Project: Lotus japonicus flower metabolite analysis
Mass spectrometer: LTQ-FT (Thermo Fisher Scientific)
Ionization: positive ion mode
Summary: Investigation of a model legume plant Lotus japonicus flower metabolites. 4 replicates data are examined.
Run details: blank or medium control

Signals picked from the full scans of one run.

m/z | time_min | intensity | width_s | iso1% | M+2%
324.207 | 6.19 | 1.6e3 | 13 | - | -
444.261 | 6.22 | 1.7e3 | 23 | - | -
1122.999 | 6.24 | 1.4e3 | 15 | - | -
207.159 | 6.26 | 2.3e3 | 13 | - | -
520.436 | 6.32 | 1.4e3 | 7 | - | -
922.010 | 6.33 | 1.6e3 | 21 | - | -
271.187 | 6.33 | 1.6e3 | 27 | - | -
267.235 | 6.47 | 1.3e3 | 14 | - | -
223.460 | 6.65 | 1.3e3 | 10 | - | -
267.235 | 6.69 | 2.1e3 | 30 | - | -
436.335 | 6.76 | 6.6e2 | 19 | - | -
411.175 | 6.78 | 1.3e3 | 10 | - | -
295.267 | 6.80 | 2.2e3 | 10 | - | -
610.184 | 6.82 | 1.9e3 | 35 | - | -
437.174 | 6.82 | 1.6e3 | 22 | - | -
437.345 | 6.90 | 1.6e3 | 18 | - | -
322.295 | 6.92 | 1.5e3 | 25 | - | -
223.453 | 7.10 | 2.2e3 | 9 | - | -
1422.976 | 7.20 | 1.5e3 | 8 | - | -
444.261 | 7.31 | 1.4e3 | 9 | - | -
411.176 | 7.32 | 1.5e3 | 10 | - | -
392.287 | 7.36 | 1.5e3 | 23 | - | -
437.345 | 7.45 | 1.9e3 | 14 | - | -
520.436 | 7.47 | 1.4e3 | 9 | - | -
402.232 | 7.60 | 1.9e3 | 15 | - | -
322.295 | 7.65 | 1.7e3 | 32 | - | -
207.159 | 7.67 | 2.0e3 | 13 | - | -
402.232 | 7.79 | 1.6e3 | 24 | - | -
267.235 | 7.91 | 2.3e3 | 14 | - | -
261.130 | 7.91 | 1.8e3 | 11 | - | -
322.295 | 8.01 | 2.2e3 | 24 | - | -
476.251 | 8.02 | 1.1e3 | 11 | - | -
267.235 | 8.05 | 2.3e3 | 8 | - | -
378.358 | 8.05 | 6.3e2 | 12 | - | -
223.453 | 8.06 | 7.9e2 | 8 | - | -
922.007 | 8.12 | 8.5e2 | 7 | - | -
250.208 | 8.16 | 2.1e3 | 14 | - | -
207.159 | 8.16 | 1.8e3 | 12 | - | -
464.373 | 8.17 | 1.4e3 | 19 | - | -
271.187 | 8.19 | 1.8e3 | 15 | - | -
1322.987 | 8.23 | 1.3e3 | 18 | - | -
250.209 | 8.25 | 2.0e3 | 18 | - | -
256.176 | 8.25 | 1.2e3 | 8 | - | -
391.278 | 8.34 | 1.0e3 | 27 | - | -
1222.996 | 8.40 | 1.7e3 | 5 | - | -
392.287 | 8.44 | 2.1e3 | 78 | - | -
436.334 | 8.46 | 1.0e3 | 24 | - | -
464.373 | 8.47 | 1.7e3 | 18 | - | -
250.209 | 8.49 | 1.9e3 | 10 | - | -
267.235 | 8.55 | 2.3e3 | 4 | - | -
250.209 | 8.57 | 1.9e3 | 7 | - | -
611.183 | 8.66 | 8.8e2 | 16 | - | -
256.175 | 8.70 | 1.9e3 | 7 | - | -
294.257 | 8.70 | 7.0e2 | 15 | - | -
685.203 | 8.72 | 1.1e3 | 41 | - | -
239.148 | 8.74 | 1.8e3 | 9 | - | -
250.209 | 8.76 | 1.9e3 | 13 | - | -
207.158 | 8.79 | 2.2e3 | 23 | - | -
271.187 | 8.85 | 1.5e3 | 33 | - | -
536.165 | 8.85 | 1.5e3 | 17 | - | -
391.278 | 8.87 | 8.8e2 | 21 | - | -
250.209 | 8.99 | 1.9e3 | 13 | - | -
284.206 | 9.07 | 1.0e3 | 11 | - | -
436.335 | 9.14 | 1.2e3 | 18 | - | -
207.159 | 9.20 | 1.7e3 | 23 | - | -
223.459 | 9.20 | 1.4e3 | 13 | - | -
294.268 | 9.26 | 1.7e3 | 6 | - | -
322.295 | 9.27 | 1.8e3 | 21 | - | -
612.180 | 9.27 | 9.4e2 | 8 | - | -
391.277 | 9.30 | 8.7e2 | 9 | - | -
223.455 | 9.31 | 1.4e3 | 8 | - | -
324.217 | 9.33 | 1.0e3 | 12 | - | -
1222.996 | 9.37 | 1.5e3 | 6 | - | -
391.278 | 9.43 | 6.1e2 | 8 | - | -
253.220 | 9.45 | 9.9e2 | 20 | - | -
464.373 | 9.47 | 1.8e3 | 27 | - | -
322.295 | 9.49 | 1.9e3 | 14 | - | -
1122.999 | 9.49 | 1.4e3 | 18 | - | -
294.269 | 9.49 | 5.1e2 | 10 | - | -
611.183 | 9.51 | 1.3e3 | 22 | - | -
536.165 | 9.51 | 1.2e3 | 7 | - | -
685.202 | 9.53 | 8.8e2 | 5 | - | -
520.436 | 9.55 | 1.3e3 | 9 | - | -
922.009 | 9.55 | 1.2e3 | 31 | - | -
207.159 | 9.72 | 2.2e3 | 20 | - | -
250.209 | 9.72 | 1.9e3 | 5 | - | -
391.278 | 9.74 | 9.9e2 | 13 | - | -
271.188 | 9.76 | 1.7e3 | 34 | - | -
685.202 | 9.83 | 8.5e2 | 4 | - | -
294.268 | 9.91 | 4.8e2 | 8 | - | -
267.235 | 9.95 | 1.9e3 | 9 | - | -
611.183 | 9.99 | 1.4e3 | 7 | - | -
224.185 | 10.01 | 2.4e3 | 13 | - | -
464.373 | 10.01 | 1.5e3 | 16 | - | -
232.980 | 10.01 | 9.2e2 | 14 | - | -
207.159 | 10.03 | 2.0e3 | 17 | - | -
536.165 | 10.04 | 7.7e2 | 18 | - | -
294.271 | 10.04 | 6.0e2 | 10 | - | -
520.436 | 10.11 | 1.1e3 | 12 | - | -
279.159 | 10.14 | 8.1e2 | 9 | - | -
